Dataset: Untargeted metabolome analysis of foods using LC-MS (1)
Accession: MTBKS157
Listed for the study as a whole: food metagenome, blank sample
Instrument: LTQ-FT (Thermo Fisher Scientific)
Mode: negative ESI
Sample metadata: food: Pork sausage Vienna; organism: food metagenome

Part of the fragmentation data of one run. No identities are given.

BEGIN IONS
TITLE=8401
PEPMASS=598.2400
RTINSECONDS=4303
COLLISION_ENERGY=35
215.145 8
226.084 7
239.130 10
241.248 13
243.209 12
269.218 7
283.265 15
287.154 33
313.227 17
331.224 26
332.048 9
357.200 60
358.167 10
430.221 6
525.385 7
553.334 100
554.407 27
565.308 7
END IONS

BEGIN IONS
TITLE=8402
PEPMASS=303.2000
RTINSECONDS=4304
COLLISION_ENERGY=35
259.270 5
267.104 1
275.134 1
285.221 100
287.217 2
END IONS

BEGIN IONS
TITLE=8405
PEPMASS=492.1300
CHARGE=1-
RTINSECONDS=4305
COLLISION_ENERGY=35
295.300 1
445.446 1
448.368 3
454.219 41
455.191 10
456.243 100
457.218 2
460.146 1
460.979 1
473.341 1
END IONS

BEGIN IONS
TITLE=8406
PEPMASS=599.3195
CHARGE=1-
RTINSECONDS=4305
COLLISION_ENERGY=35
223.098 4
241.028 37
242.067 8
243.113 2
283.282 67
284.293 100
285.314 8
315.048 31
316.154 14
317.176 3
334.211 2
419.353 18
420.306 58
421.216 10
438.381 3
523.185 2
565.444 3
582.394 2
END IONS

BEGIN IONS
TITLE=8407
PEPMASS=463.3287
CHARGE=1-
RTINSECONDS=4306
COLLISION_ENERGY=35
137.008 8
144.016 8
146.042 25
154.010 100
164.101 36
208.037 19
325.251 7
326.268 65
419.382 17
425.764 12
427.209 19
428.231 23
431.228 5
433.251 36
434.406 5
445.265 17
446.027 8
448.416 12
END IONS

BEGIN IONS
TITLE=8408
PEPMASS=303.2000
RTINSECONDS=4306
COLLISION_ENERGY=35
205.095 1
259.269 4
285.257 100
287.189 4
END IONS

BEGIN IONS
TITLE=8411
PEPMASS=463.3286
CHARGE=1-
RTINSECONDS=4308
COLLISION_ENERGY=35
144.088 7
146.121 23
154.027 100
164.099 21
208.038 35
254.276 19
326.341 71
365.446 6
390.423 7
419.097 21
419.925 5
425.490 5
426.316 18
427.192 7
428.295 21
433.293 17
445.214 14
448.063 17
END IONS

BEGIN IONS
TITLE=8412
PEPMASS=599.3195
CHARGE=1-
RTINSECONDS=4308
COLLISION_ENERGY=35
222.986 5
241.006 49
241.980 16
243.081 7
283.314 83
284.348 100
315.080 54
316.099 23
317.135 5
333.088 4
419.427 26
420.433 55
421.469 10
438.423 3
533.599 1
555.349 2
558.315 1
564.727 4
END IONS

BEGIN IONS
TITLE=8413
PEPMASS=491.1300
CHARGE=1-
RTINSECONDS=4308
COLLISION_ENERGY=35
272.233 2
355.355 1
418.867 1
436.062 2
445.351 4
446.302 4
447.170 2
452.544 1
454.213 98
455.237 100
456.273 29
468.934 1
471.889 2
472.676 1
473.341 1
476.355 1
END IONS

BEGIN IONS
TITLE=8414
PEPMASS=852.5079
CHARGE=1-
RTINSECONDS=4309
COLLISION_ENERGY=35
567.988 2
568.840 2
616.308 2
669.604 3
679.600 2
701.594 9
713.533 3
714.872 3
721.746 1
765.956 2
781.337 9
792.741 27
793.511 100
794.562 53
807.037 1
815.092 3
816.839 2
835.291 4
END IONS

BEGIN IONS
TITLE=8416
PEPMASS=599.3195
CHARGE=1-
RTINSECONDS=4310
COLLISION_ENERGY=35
223.114 2
241.060 30
283.291 100
315.148 36
333.054 2
419.392 41
437.448 1
END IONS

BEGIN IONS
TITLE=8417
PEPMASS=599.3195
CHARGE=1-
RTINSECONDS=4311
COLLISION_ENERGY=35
223.021 7
224.128 3
240.984 53
242.088 15
243.025 3
283.312 100
315.088 88
316.121 33
317.176 4
334.180 2
386.126 2
419.274 30
420.348 93
421.388 14
434.035 2
438.324 3
539.011 3
555.185 3
END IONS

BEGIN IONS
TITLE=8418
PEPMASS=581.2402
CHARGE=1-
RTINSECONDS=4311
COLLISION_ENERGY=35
239.069 1
285.016 1
358.343 2
416.242 1
465.330 1
493.425 38
520.352 2
521.523 1
535.177 1
537.268 100
563.506 3
END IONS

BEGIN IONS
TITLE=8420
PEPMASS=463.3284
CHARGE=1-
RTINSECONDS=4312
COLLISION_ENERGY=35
146.092 18
154.012 100
155.027 22
164.141 29
208.060 27
326.327 39
327.255 11
393.697 11
405.107 8
419.364 22
420.293 35
426.229 36
428.064 57
429.193 8
434.198 15
435.280 9
446.297 28
449.304 11
END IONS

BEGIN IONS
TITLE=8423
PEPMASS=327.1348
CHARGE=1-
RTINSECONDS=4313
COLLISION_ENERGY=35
253.172 3
254.205 5
265.175 1
267.228 1
283.206 1
295.140 100
296.156 2
309.241 6
312.135 13
END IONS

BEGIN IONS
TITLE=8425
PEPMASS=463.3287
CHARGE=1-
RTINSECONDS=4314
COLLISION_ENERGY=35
146.089 26
154.015 100
164.059 25
255.181 22
326.360 65
327.274 64
336.338 16
393.266 25
402.665 17
418.160 25
420.349 94
426.220 53
428.225 96
429.141 45
446.291 19
448.432 17
449.107 36
450.156 25
END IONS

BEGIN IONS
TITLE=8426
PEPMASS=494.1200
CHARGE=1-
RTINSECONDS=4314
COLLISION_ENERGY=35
234.909 2
404.879 1
420.320 1
432.193 1
433.192 1
447.546 2
449.352 3
450.138 2
455.249 19
456.184 100
457.221 49
458.198 74
459.168 2
464.363 2
466.481 2
476.172 15
478.356 3
485.304 2
END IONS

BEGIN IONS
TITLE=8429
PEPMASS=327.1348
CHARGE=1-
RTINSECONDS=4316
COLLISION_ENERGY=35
253.152 2
254.141 6
268.173 1
295.166 100
296.241 2
309.263 4
312.127 6
END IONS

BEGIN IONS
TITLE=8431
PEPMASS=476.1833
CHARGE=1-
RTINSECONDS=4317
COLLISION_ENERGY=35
279.289 4
388.376 17
432.242 100
433.095 1
440.231 8
458.058 4
459.026 2
461.088 1
END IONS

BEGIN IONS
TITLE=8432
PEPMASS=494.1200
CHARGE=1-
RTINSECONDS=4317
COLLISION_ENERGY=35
239.080 2
241.078 3
242.011 3
283.097 2
317.075 2
371.362 2
406.315 2
440.368 2
450.174 7
455.391 29
456.222 100
457.376 43
458.242 70
463.378 3
464.373 4
476.422 9
478.311 15
479.327 5
END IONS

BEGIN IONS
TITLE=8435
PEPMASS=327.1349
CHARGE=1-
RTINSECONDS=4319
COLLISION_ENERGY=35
253.142 2
254.145 4
267.271 1
295.142 100
296.183 2
309.327 5
312.147 5
END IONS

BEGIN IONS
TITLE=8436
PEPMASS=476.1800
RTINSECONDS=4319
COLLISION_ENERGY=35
388.289 19
432.239 100
439.310 1
440.236 5
441.011 1
END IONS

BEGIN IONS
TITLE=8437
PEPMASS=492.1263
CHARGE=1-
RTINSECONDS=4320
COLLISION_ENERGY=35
239.170 3
241.258 5
330.248 1
341.197 1
399.107 1
420.309 1
433.675 2
447.261 2
447.924 1
450.333 7
456.126 100
457.343 20
458.192 68
459.145 3
465.421 3
476.308 7
478.359 15
479.430 6
END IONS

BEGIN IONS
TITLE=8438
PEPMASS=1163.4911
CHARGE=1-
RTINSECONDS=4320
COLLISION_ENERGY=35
335.891 12
581.825 17
603.227 10
1065.664 47
1066.923 6
1081.958 9
1112.521 100
1113.907 10
1118.778 22
1120.308 9
END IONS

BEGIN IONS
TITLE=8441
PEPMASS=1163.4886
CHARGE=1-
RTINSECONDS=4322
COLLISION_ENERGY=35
475.410 61
537.095 29
581.434 100
841.605 18
911.652 29
1095.163 38
1130.765 9
END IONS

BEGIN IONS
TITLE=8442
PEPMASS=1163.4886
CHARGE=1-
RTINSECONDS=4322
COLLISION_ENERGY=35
372.460 4
434.349 3
478.502 4
493.324 19
537.218 14
547.193 2
563.331 2
581.236 100
582.226 5
625.587 7
1030.110 5
END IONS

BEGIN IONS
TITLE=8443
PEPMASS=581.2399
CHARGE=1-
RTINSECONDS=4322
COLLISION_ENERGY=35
493.266 2
494.345 22
495.441 7
538.287 100
539.293 24
564.363 1
END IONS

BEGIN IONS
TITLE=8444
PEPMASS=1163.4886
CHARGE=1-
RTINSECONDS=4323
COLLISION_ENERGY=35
341.138 7
422.737 4
479.290 10
493.558 11
494.421 8
519.103 6
537.276 10
538.275 6
581.267 100
582.268 64
899.262 4
1009.482 4
1100.934 2
END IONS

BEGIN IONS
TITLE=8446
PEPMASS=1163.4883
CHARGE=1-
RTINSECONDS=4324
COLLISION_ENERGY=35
463.484 64
493.390 66
537.193 31
580.990 58
581.631 65
641.259 72
673.174 87
784.977 84
805.801 68
891.271 52
892.829 58
983.000 33
1012.644 77
1034.384 63
1118.911 36
1119.659 30
1130.487 31
1145.706 100
END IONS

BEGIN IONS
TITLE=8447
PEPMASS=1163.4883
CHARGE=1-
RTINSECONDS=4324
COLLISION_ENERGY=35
372.398 1
449.329 2
478.456 2
493.419 21
537.401 14
581.278 100
END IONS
